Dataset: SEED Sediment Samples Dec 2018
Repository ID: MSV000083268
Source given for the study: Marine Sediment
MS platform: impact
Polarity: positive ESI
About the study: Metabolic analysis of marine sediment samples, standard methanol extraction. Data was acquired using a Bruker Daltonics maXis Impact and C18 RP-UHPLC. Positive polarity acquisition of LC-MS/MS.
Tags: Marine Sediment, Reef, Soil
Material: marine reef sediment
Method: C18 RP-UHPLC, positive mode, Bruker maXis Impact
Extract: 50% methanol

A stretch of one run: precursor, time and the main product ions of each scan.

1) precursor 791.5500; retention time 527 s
226.950=1, 789.535=2, 791.550=100

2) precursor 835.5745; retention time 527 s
158.963=3, 200.951=2, 226.953=10, 232.914=2, 362.931=3, 430.913=3,
833.568=7, 835.574=100

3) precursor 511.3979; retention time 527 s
256.265=2, 283.260=3, 287.070=2, 311.295=1, 508.330=11, 508.831=9,
509.249=2, 509.340=2, 511.398=100

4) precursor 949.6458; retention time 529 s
90.976=17, 158.961=6, 200.950=18, 216.924=9, 226.953=25, 342.873=6,
608.795=6, 949.644=100

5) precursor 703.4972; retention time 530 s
90.977=1, 158.965=1, 200.953=1, 226.951=4, 362.922=1, 700.469=1,
703.498=100

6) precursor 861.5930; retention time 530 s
90.979=1, 158.962=1, 200.951=1, 216.922=1, 226.951=3, 388.847=1,
394.884=1, 837.512=1, 837.855=1, 859.569=1, 861.592=100

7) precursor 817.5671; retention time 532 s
158.964=1, 200.950=1, 216.926=1, 218.921=1, 226.954=2, 342.889=1,
793.487=1, 815.562=1, 817.565=100

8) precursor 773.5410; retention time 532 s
158.963=1, 200.952=1, 226.952=3, 329.244=1, 362.929=1, 773.540=100

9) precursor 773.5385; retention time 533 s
158.966=1, 200.951=2, 226.951=7, 300.895=1, 310.924=1, 362.850=1,
362.935=1, 430.921=1, 633.148=1, 750.135=2, 773.538=100

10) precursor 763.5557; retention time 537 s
140.070=1, 158.963=1, 200.954=1, 216.921=2, 218.918=2, 226.951=7,
352.897=2, 362.928=1, 420.883=2, 739.797=2, 763.554=100

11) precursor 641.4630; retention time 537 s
158.965=3, 200.951=5, 216.920=4, 242.847=6, 283.260=11, 310.835=3,
311.293=14, 346.796=4, 639.393=3, 639.609=4, 641.461=100

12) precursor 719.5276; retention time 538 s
174.954=1, 200.952=1, 226.950=1, 252.877=1, 310.929=1, 378.916=1,
719.529=100

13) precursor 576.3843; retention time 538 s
184.891=5, 200.951=8, 312.835=4, 574.371=28, 574.869=29, 576.384=100

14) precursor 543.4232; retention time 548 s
80.950=1, 90.976=1, 184.889=1, 200.952=14, 216.922=1, 226.879=2,
256.264=2, 284.297=1, 294.861=1, 311.298=1, 540.524=1, 543.425=100

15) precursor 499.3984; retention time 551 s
90.977=16, 158.964=23, 184.887=6, 226.951=21, 238.911=2, 244.846=2,
252.878=3, 499.397=100

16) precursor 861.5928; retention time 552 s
90.978=4, 158.965=6, 200.952=6, 216.929=2, 218.922=3, 226.952=13,
320.865=3, 321.864=2, 362.924=2, 404.923=2, 420.885=3, 833.537=2,
861.590=100

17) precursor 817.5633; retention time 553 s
158.964=2, 200.953=1, 216.924=1, 226.952=2, 336.928=1, 817.565=100

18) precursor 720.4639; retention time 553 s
158.961=5, 174.954=13, 200.953=13, 216.922=6, 226.951=6, 242.940=20,
310.836=7, 310.927=14, 320.861=8, 352.829=4, 378.913=7, 446.809=4,
718.784=7, 720.462=100

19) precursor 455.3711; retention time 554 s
80.948=2, 90.978=2, 184.888=17, 252.878=4, 253.876=3, 455.371=100

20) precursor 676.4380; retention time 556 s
64.978=1, 158.963=1, 200.953=25, 226.957=2, 227.201=2, 336.925=7,
404.910=2, 674.758=2, 676.438=100

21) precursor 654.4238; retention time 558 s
158.963=3, 200.951=2, 216.920=1, 226.951=1, 227.200=3, 228.204=1,
242.846=1, 252.874=1, 585.406=1, 654.424=100

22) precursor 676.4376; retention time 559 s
90.976=6, 158.964=12, 200.951=100, 201.954=10, 202.955=5, 216.929=8,
226.954=15, 252.879=5, 280.893=5, 336.926=50, 404.915=9, 674.759=7

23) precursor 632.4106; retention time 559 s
90.976=1, 158.965=3, 216.924=1, 226.875=1, 226.952=4, 227.200=2,
228.203=1, 362.852=1, 532.328=1, 632.410=100

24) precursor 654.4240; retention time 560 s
158.964=14, 174.953=9, 184.887=9, 200.951=14, 216.925=8, 226.950=11,
252.878=6, 310.928=4, 654.424=100

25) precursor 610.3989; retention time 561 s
200.952=8, 226.952=1, 227.201=2, 336.925=2, 610.398=100

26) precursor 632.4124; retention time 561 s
90.975=5, 158.964=12, 184.890=3, 200.953=4, 226.877=3, 226.952=27,
252.872=2, 294.862=6, 320.860=3, 362.850=3, 632.411=100

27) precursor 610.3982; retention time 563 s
90.974=1, 158.963=1, 200.952=18, 201.956=1, 226.877=1, 226.951=1,
227.200=2, 283.265=1, 336.923=2, 610.398=100

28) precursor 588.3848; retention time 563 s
227.203=1, 588.385=100

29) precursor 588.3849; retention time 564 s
184.888=1, 227.200=3, 252.877=1, 588.385=100

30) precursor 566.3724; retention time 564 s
90.977=1, 158.963=2, 226.952=4, 227.200=1, 566.372=100
